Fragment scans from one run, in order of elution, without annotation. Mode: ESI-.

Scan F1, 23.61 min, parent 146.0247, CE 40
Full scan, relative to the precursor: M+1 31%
146.0247	999
118.0298	31
61.9882	234

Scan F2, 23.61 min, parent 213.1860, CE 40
213.1862	999
213.1485	133
213.0743	50
213.0126	51
212.9446	52

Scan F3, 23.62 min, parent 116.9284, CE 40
100.9258	999

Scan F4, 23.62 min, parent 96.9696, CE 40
96.9692	205
78.9667	234
78.9590	999

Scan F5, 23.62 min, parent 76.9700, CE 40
76.9700	999
61.9639	13
59.9851	65
59.9671	20

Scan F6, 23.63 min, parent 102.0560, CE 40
102.0560	999
73.0294	785
61.9882	498
59.0252	134

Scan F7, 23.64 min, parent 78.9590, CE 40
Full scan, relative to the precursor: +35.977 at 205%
78.9590	999
78.9189	112

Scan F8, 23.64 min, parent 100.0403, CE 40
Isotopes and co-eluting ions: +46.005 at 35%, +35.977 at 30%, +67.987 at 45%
100.0403	183
58.0297	999

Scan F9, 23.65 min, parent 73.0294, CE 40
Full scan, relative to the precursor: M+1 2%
73.0294	999
72.9932	20

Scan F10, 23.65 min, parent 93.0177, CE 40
76.9876	604
74.9908	999
73.0115	453
65.0396	225

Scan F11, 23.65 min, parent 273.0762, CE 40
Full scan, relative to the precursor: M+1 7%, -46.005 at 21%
116.9284	999
61.9882	571

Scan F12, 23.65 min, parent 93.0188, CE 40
76.9876	627
74.9907	999
73.0115	402
65.0397	237

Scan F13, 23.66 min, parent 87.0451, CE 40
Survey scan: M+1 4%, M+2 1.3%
87.0451	999
68.7741	14

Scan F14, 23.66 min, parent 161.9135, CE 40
161.9133	187
115.9207	999
61.9882	48

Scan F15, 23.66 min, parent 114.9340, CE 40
114.9342	999
97.9313	250
97.0294	36
71.0502	232
71.0137	30

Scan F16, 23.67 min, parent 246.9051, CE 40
246.9052	999
175.2144	26
167.0944	27
79.9575	28

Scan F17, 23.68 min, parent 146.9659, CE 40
74.5527	33
61.9882	999

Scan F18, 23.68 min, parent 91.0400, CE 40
74.9907	999
59.9671	58

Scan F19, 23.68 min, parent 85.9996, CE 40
85.9996	999
67.9291	88
58.9051	80
58.0296	96

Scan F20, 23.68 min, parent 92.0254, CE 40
92.0264	61
92.0214	126
75.9902	999
74.9907	240
65.0144	77
60.9668	48
59.9672	44

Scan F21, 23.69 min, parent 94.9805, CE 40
78.9589	76
77.9696	999

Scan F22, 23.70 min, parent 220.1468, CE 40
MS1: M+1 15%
220.1472	999
205.1235	297
177.1288	11
148.0527	61
134.0699	12
116.9285	12
55.0390	10
55.0363	12

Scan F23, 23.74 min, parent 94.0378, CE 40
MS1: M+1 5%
94.0377	999
76.9700	406
75.9902	23
74.0107	25
66.0347	82
66.0313	14

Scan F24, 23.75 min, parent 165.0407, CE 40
165.0412	211
149.0094	999
147.8929	33
121.0294	317
93.0009	36
91.0219	50
80.9647	32
79.9573	390
74.9906	86

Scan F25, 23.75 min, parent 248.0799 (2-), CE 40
419.9599	38
380.6903	35
248.0799	999
232.2083	45
191.0091	63
184.5037	139
184.0016	908
176.9945	90
155.0918	37
79.9572	67

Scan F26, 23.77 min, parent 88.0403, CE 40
88.0405	999
73.0904	271
64.2315	286

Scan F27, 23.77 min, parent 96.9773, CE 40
96.9771	121
78.9666	272
78.9588	999

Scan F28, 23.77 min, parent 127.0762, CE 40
127.0761	999
109.9560	100

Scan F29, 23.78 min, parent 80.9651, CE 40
80.9652	999
78.9590	725
76.0749	31
62.9638	63

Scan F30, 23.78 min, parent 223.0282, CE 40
223.0284	999
206.9976	51
180.9005	28
166.0638	46
149.0092	102
116.9281	32
93.0007	49
78.9589	28
75.9338	25
74.9907	139

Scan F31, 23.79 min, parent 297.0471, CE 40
297.0470	933
278.8159	251
264.9853	379
230.0640	281
184.0206	188
183.0122	999
149.0094	626
130.8420	139

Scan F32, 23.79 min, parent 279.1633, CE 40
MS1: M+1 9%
279.1628	992
96.9600	999
88.0845	65

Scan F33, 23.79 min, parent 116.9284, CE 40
100.9257	999

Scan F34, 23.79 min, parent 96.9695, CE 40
96.9696	183
78.9667	257
78.9590	999
76.9700	35

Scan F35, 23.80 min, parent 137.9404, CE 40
137.9411	73
111.9373	150
108.0215	999

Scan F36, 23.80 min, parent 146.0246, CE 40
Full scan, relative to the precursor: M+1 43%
146.0247	999
118.0302	34
101.9241	26
98.0980	25
61.9882	288

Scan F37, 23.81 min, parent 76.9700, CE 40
76.9700	999
61.9642	12
59.9851	79
59.9671	22

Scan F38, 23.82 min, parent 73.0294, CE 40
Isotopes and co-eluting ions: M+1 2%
73.0294	999
72.9930	12

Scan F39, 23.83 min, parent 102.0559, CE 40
102.0557	999
73.0294	812
61.9881	658

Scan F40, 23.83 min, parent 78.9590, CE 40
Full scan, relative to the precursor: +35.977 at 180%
78.9590	999
68.4595	10

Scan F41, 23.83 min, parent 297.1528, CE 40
297.1526	999
278.8172	51
264.9833	100
257.2508	40
197.0279	39
184.0187	48
183.0117	448
173.2226	39
149.0097	272
74.9281	38

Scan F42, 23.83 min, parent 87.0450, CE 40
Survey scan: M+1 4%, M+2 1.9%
87.0451	999
78.9588	21

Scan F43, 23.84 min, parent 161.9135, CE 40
161.9133	151
115.9206	999
61.9882	38

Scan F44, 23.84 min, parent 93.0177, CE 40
76.9876	576
74.9907	999
73.0115	419
65.0396	293

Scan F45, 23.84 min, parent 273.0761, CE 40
235.2315	31
116.9285	999
61.9882	626

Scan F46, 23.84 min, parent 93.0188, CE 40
76.9876	571
74.9907	999
73.0115	391
65.0395	252

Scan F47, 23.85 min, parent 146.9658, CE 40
125.9352	34
118.9054	37
61.9882	999

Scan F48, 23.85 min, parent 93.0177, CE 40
76.9876	640
74.9907	999
73.0114	430
65.0395	336

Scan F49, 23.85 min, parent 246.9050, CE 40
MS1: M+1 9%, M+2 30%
246.9053	999
206.9946	29
197.0556	35
178.7958	30
100.0216	33
78.9589	28

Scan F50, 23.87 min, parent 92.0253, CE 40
92.0260	89
92.0214	131
75.9942	153
75.9901	999
74.9908	295
65.0145	139
60.9667	76
59.9670	38

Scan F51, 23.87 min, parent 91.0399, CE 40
74.9907	999
59.9670	55

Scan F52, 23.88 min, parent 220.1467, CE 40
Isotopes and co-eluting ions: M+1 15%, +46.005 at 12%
220.1473	999
205.1235	263
167.8485	9
148.0530	60
134.0694	9
132.0619	8
106.0054	9
55.0470	8
55.0444	8
55.0365	9

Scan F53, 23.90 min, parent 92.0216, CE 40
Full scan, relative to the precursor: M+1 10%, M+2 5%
92.0215	130
75.9943	146
75.9902	999
74.9907	247
65.0144	69
60.9666	77
59.9670	56

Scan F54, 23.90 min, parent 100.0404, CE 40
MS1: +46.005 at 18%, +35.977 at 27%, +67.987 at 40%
95.9899	137
58.0297	999

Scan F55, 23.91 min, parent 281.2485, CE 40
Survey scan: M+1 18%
281.2487	999
214.9143	22

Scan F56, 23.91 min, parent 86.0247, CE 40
86.0611	169
86.0330	84
86.0250	183
85.9996	999

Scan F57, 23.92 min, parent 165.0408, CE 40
165.0407	219
149.0095	999
121.0295	380
93.0011	41
91.0218	40
79.9573	401
74.9908	91

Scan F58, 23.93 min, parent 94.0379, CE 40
94.0379	999
76.9700	454
75.9903	35
74.0109	22
72.9623	18
66.0348	86

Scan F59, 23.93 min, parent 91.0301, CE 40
74.9907	999
59.9671	61

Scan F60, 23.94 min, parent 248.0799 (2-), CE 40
304.2834	40
248.0801	950
232.2126	61
191.0095	86
184.5041	114
184.0017	999
180.1729	41
176.9938	61
79.9572	51
77.6150	40

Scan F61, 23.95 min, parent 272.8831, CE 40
272.8827	285
236.8630	31
116.9285	999
61.9882	401

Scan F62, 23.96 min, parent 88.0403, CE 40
88.0404	999
58.5874	265

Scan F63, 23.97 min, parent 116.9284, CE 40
100.9258	999
62.2869	35

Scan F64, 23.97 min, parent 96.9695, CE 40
96.9696	185
78.9667	240
78.9590	999
76.9700	30

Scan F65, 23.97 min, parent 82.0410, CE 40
82.0410	999
61.1097	97
59.8724	93
57.8478	101
55.8381	96

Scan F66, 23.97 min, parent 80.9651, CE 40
80.9652	999
78.9590	708
62.9638	52

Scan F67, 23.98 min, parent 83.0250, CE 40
83.0501	78
83.0250	999
83.0138	132
82.9609	90

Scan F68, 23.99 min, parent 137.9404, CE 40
137.9403	93
111.9374	181
108.0216	999

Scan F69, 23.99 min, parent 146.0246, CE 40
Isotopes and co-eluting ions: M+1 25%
146.0247	999
72.1017	24
61.9882	215
51.0481	24

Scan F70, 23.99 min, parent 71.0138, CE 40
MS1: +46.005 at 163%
71.0137	999
70.4315	64

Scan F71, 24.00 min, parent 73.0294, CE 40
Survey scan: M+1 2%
73.0294	999
50.9285	6

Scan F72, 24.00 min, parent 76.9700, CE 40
76.9700	999
61.9637	12
59.9850	88
59.9671	20

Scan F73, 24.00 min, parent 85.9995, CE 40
86.0607	148
86.0329	126
86.0246	222
85.9994	999

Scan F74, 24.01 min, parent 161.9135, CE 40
161.9136	159
115.9206	999
61.9882	34

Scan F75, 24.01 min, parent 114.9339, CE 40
114.9340	999
97.9315	245
97.0292	46
71.0501	235

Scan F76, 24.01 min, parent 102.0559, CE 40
102.0557	999
73.0292	568
61.9881	490

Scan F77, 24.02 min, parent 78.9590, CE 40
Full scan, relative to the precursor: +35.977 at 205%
78.9590	999
78.9188	124

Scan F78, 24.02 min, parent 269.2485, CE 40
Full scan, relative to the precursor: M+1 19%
269.2489	999
196.8834	59
100.9339	58

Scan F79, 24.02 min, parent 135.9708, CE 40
135.9707	209
109.9419	999
80.9649	33

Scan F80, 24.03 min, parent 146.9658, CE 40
106.9917	34
81.0148	36
69.0456	39
61.9882	999

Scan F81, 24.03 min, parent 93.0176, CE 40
76.9875	488
74.9906	999
73.0115	413
65.0396	278

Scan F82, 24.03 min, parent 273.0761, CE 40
116.9284	999
99.9261	36
61.9882	559

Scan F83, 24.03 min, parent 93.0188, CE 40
76.9876	577
74.9906	999
73.0114	408
65.0395	267

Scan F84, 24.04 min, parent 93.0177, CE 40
76.9876	651
74.9907	999
73.0115	504
65.0395	264

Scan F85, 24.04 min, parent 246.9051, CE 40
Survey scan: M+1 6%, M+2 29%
246.9053	999
203.1527	32
190.8498	41

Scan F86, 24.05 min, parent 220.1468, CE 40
220.1468	999
205.1233	285
148.0530	68
55.0440	11
55.0363	10

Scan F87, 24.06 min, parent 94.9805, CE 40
78.9588	51
77.9696	999

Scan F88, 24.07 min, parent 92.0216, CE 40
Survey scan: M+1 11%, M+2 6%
92.0204	160
75.9943	149
75.9902	999
74.9908	246
65.0143	106
60.9666	78
59.9671	40

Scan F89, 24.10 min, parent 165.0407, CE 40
165.0414	232
149.0094	999
147.8933	31
121.0294	377
93.0012	34
91.0218	48
80.9650	31
79.9573	531
74.9906	89

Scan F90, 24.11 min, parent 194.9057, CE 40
181.0014	92
178.9022	158
177.8954	999
176.0696	50
160.8916	65
117.9285	70
98.9411	55
79.9569	64
70.9315	50

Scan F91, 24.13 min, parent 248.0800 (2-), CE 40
417.7133	36
248.0800	999
234.2066	53
191.0081	58
184.5041	167
184.0018	847
176.9938	73
162.8951	40
79.9574	38
50.3876	36

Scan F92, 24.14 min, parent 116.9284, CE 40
100.9259	999

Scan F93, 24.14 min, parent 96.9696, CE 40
96.9695	170
78.9668	290
78.9589	999

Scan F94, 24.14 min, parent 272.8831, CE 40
272.8832	265
254.8720	31
116.9285	999
61.9882	369

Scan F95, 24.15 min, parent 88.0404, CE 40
88.0405	999
69.0875	357
68.5702	397
58.6456	327
55.4508	324

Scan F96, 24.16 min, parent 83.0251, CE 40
83.0251	999
55.0186	89

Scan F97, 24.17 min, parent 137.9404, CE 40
137.9411	73
111.9375	156
108.0216	999

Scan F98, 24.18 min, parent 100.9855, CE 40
97.3517	959
75.3005	897
75.0263	999

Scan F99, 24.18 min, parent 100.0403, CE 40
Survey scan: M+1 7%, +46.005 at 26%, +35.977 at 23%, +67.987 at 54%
100.0406	223
58.0296	999

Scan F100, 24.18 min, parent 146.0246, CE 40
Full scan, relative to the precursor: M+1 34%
146.0247	999
74.3436	25
61.9881	259
50.5976	25

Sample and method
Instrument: Thermo Q Exactive HF-X Orbitrap
Method: data-dependent MS/MS, negative mode
Run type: pooled QC
Sample: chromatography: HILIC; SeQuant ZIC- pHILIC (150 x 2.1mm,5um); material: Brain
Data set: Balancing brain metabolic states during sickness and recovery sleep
